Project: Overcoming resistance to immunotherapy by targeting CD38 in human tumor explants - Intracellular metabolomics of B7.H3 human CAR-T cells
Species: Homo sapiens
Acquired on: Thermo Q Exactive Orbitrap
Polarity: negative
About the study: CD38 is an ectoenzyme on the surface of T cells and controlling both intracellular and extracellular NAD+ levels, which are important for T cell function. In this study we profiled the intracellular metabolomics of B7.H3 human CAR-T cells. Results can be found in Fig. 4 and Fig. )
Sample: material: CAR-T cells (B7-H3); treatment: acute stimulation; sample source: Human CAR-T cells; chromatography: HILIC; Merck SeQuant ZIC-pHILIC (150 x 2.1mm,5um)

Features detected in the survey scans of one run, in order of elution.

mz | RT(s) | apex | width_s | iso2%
141.020 | 133 | 2.1e5 | 15 | -
339.156 | 133 | 2.0e5 | 7 | -
194.939 | 133 | 2.0e5 | 9 | -
347.136 | 133 | 2.0e5 | 16 | -
96.960 | 133 | 2.0e5 | 10 | -
179.082 | 133 | 1.9e5 | 10 | -
79.957 | 133 | 1.8e5 | 6 | -
266.078 | 133 | 1.8e5 | 10 | -
241.144 | 133 | 1.7e5 | 8 | -
295.093 | 133 | 1.7e5 | 8 | -
251.067 | 133 | 1.6e5 | 13 | -
361.117 | 133 | 1.6e5 | 6 | -
493.112 | 134 | 2.0e5 | 12 | -
153.029 | 135 | 4.9e5 | 10 | -
154.022 | 135 | 4.3e5 | 10 | -
153.028 | 135 | 3.0e5 | 12 | -
153.014 | 135 | 1.6e5 | 12 | -
407.076 | 137 | 1.4e6 | 12 | -
326.987 | 137 | 1.7e5 | 10 | -
207.012 | 138 | 6.4e5 | 14 | -
135.061 | 138 | 6.0e5 | 25 | -
229.022 | 138 | 4.5e5 | 24 | -
347.017 | 138 | 2.8e5 | 27 | -
150.039 | 138 | 2.3e5 | 23 | -
140.035 | 138 | 1.7e5 | 24 | -
182.046 | 139 | 7.4e5 | 16 | -
136.053 | 139 | 6.0e5 | 10 | -
199.024 | 139 | 4.3e5 | 15 | -
497.091 | 139 | 3.1e5 | 21 | -
106.017 | 139 | 1.9e5 | 25 | -
198.040 | 140 | 1.9e5 | 12 | -
313.056 | 142 | 2.1e5 | 16 | -
400.867 | 142 | 1.6e5 | 12 | -
167.046 | 144 | 1.4e6 | 20 | -
129.055 | 144 | 9.0e5 | 22 | -
145.014 | 144 | 5.5e5 | 13 | -
115.003 | 144 | 3.6e5 | 17 | -
411.016 | 144 | 2.7e5 | 29 | -
122.024 | 144 | 2.2e5 | 29 | -
99.009 | 144 | 1.6e5 | 26 | -
491.105 | 145 | 1.4e6 | 21 | -
259.033 | 145 | 9.1e5 | 25 | -
152.035 | 145 | 5.3e5 | 19 | -
336.976 | 145 | 3.0e5 | 24 | -
194.057 | 145 | 1.8e5 | 15 | -
136.053 | 146 | 5.3e5 | 14 | -
203.002 | 146 | 5.2e5 | 10 | -
419.002 | 146 | 2.9e5 | 25 | -
213.963 | 146 | 2.9e5 | 13 | -
507.099 | 146 | 2.5e5 | 21 | -
135.063 | 147 | 2.8e5 | 24 | -
183.041 | 147 | 1.6e5 | 24 | -
172.991 | 149 | 5.6e5 | 9 | -
135.051 | 149 | 4.5e5 | 19 | -
137.060 | 149 | 2.3e5 | 23 | -
236.067 | 150 | 2.7e5 | 64 | -
143.035 | 150 | 1.9e5 | 13 | -
151.040 | 150 | 1.8e5 | 21 | -
149.001 | 152 | 1.4e6 | 10 | -
162.894 | 152 | 6.4e5 | 10 | -
160.897 | 152 | 5.4e5 | 13 | -
120.901 | 152 | 4.9e5 | 12 | -
167.082 | 152 | 3.2e5 | 14 | -
113.024 | 152 | 2.9e5 | 12 | -
137.024 | 152 | 2.5e5 | 16 | -
164.891 | 152 | 1.8e5 | 12 | -
179.011 | 152 | 1.5e5 | 10 | -
132.057 | 153 | 1.1e6 | 5 | -
163.062 | 153 | 7.3e5 | 5 | -
121.052 | 153 | 6.8e5 | 5 | -
232.924 | 153 | 6.5e5 | 5 | -
135.051 | 153 | 3.9e5 | 12 | -
186.078 | 153 | 3.5e5 | 5 | -
189.078 | 153 | 3.4e5 | 6 | -
214.073 | 153 | 2.5e5 | 6 | -
202.073 | 153 | 2.4e5 | 7 | -
216.089 | 153 | 2.4e5 | 7 | -
160.062 | 153 | 1.5e5 | 16 | -
155.082 | 154 | 1.5e5 | 17 | -
195.077 | 155 | 2.6e5 | 27 | -
125.035 | 159 | 2.8e5 | 14 | -
293.077 | 159 | 2.1e5 | 44 | -
169.014 | 159 | 1.8e5 | 14 | -
132.056 | 160 | 8.8e5 | 5 | -
171.067 | 160 | 5.8e5 | 6 | -
130.041 | 160 | 3.4e5 | 5 | -
232.924 | 160 | 3.3e5 | 7 | -
210.078 | 160 | 2.2e5 | 5 | -
216.089 | 160 | 2.1e5 | 5 | -
177.078 | 160 | 2.0e5 | 6 | -
225.040 | 160 | 1.9e5 | 35 | -
239.019 | 162 | 4.6e5 | 14 | -
83.014 | 162 | 4.1e5 | 9 | -
204.051 | 163 | 4.7e5 | 20 | -
197.009 | 163 | 2.6e5 | 14 | -
292.093 | 164 | 2.8e5 | 23 | -
192.066 | 166 | 1.0e6 | 27 | -
154.998 | 166 | 8.3e5 | 13 | -
169.062 | 166 | 2.2e5 | 18 | -
301.056 | 167 | 2.1e5 | 19 | -
295.093 | 169 | 3.2e5 | 22 | -
338.099 | 169 | 2.3e5 | 76 | -
144.030 | 170 | 1.4e6 | 20 | -
163.051 | 170 | 9.3e5 | 56 | -
84.009 | 170 | 7.2e5 | 24 | -
273.033 | 170 | 6.0e5 | 16 | -
217.035 | 170 | 3.9e5 | 16 | -
323.088 | 170 | 2.8e5 | 22 | -
452.095 | 170 | 1.8e5 | 18 | -
105.019 | 173 | 6.5e5 | 13 | -
193.061 | 174 | 9.1e5 | 20 | -
223.036 | 174 | 1.7e5 | 21 | -
101.061 | 175 | 1.4e6 | 19 | -
145.052 | 175 | 1.1e6 | 10 | -
171.067 | 175 | 7.4e5 | 8 | -
163.062 | 175 | 6.8e5 | 9 | -
133.052 | 175 | 6.0e5 | 10 | -
162.067 | 175 | 3.7e5 | 10 | -
147.067 | 175 | 3.6e5 | 9 | -
186.078 | 175 | 3.1e5 | 8 | -
200.094 | 175 | 2.3e5 | 9 | -
225.088 | 175 | 2.2e5 | 27 | -
210.078 | 175 | 2.1e5 | 10 | -
98.025 | 176 | 6.2e5 | 13 | -
188.986 | 176 | 4.6e5 | 9 | -
177.078 | 176 | 2.6e5 | 8 | -
173.083 | 176 | 2.5e5 | 12 | -
216.089 | 176 | 2.3e5 | 8 | -
190.073 | 176 | 1.6e5 | 7 | -
87.009 | 177 | 8.6e5 | 10 | -
191.046 | 177 | 7.1e5 | 28 | -
247.045 | 177 | 2.5e5 | 16 | -
72.009 | 177 | 2.0e5 | 10 | -
232.924 | 178 | 1.2e6 | 5 | -
116.035 | 178 | 1.1e6 | 12 | -
121.052 | 178 | 9.6e5 | 8 | -
153.067 | 178 | 8.0e5 | 31 | -
148.051 | 178 | 8.0e5 | 9 | -
154.947 | 178 | 7.5e5 | 8 | -
118.041 | 178 | 5.6e5 | 8 | -
159.067 | 178 | 5.1e5 | 9 | -
175.062 | 178 | 4.8e5 | 9 | -
189.078 | 178 | 3.7e5 | 9 | -
198.078 | 178 | 3.6e5 | 10 | -
160.051 | 178 | 3.4e5 | 26 | -
202.073 | 178 | 3.2e5 | 9 | -
223.072 | 178 | 2.9e5 | 16 | -
155.046 | 178 | 2.6e5 | 16 | -
194.940 | 178 | 2.1e5 | 9 | -
228.089 | 178 | 1.8e5 | 8 | -
199.072 | 178 | 1.6e5 | 28 | -
126.002 | 178 | 1.6e5 | 13 | -
238.035 | 178 | 1.5e5 | 19 | -
242.104 | 178 | 1.5e5 | 23 | -
241.035 | 180 | 2.3e5 | 17 | -
195.030 | 180 | 1.9e5 | 14 | -
300.146 | 180 | 1.7e5 | 21 | -
234.088 | 180 | 1.6e5 | 43 | -
178.051 | 181 | 1.4e6 | 16 | -
123.902 | 181 | 3.9e5 | 36 | -
364.078 | 181 | 2.3e5 | 20 | -
172.025 | 182 | 3.7e5 | 13 | -
297.025 | 182 | 2.3e5 | 13 | -
211.024 | 182 | 2.1e5 | 12 | -
186.040 | 185 | 2.7e5 | 19 | -
142.051 | 185 | 1.8e5 | 16 | -
265.130 | 185 | 1.8e5 | 30 | -
289.050 | 185 | 1.7e5 | 21 | -
139.051 | 188 | 6.6e5 | 15 | -
205.035 | 188 | 4.8e5 | 24 | -
375.031 | 190 | 3.5e5 | 14 | -
181.025 | 190 | 3.4e5 | 14 | -
337.115 | 190 | 2.5e5 | 31 | -
179.046 | 191 | 9.3e5 | 64 | -
198.040 | 191 | 8.0e5 | 19 | -
176.020 | 191 | 4.5e5 | 16 | -
253.046 | 192 | 9.6e5 | 41 | -
161.045 | 192 | 4.7e5 | 19 | -
285.025 | 192 | 2.1e5 | 14 | -
251.067 | 194 | 2.0e5 | 22 | -
214.035 | 195 | 3.6e5 | 14 | -
256.046 | 196 | 5.4e5 | 35 | -
584.123 | 196 | 2.0e5 | 10 | -
199.024 | 197 | 4.6e5 | 20 | -
165.030 | 197 | 3.7e5 | 40 | -
212.056 | 199 | 1.1e6 | 14 | -
182.046 | 199 | 6.9e5 | 20 | -
154.051 | 199 | 3.8e5 | 40 | -
138.056 | 199 | 2.2e5 | 13 | -
403.051 | 199 | 1.6e5 | 16 | -
168.066 | 201 | 6.3e5 | 14 | -
226.035 | 202 | 6.6e5 | 20 | -
197.056 | 202 | 2.6e5 | 28 | -
194.057 | 202 | 2.2e5 | 26 | -
166.998 | 203 | 1.4e6 | 14 | -
257.030 | 203 | 8.8e5 | 15 | -
223.024 | 203 | 4.4e5 | 21 | -
185.056 | 203 | 3.0e5 | 23 | -
119.035 | 203 | 2.2e5 | 38 | -
170.046 | 203 | 1.9e5 | 26 | -
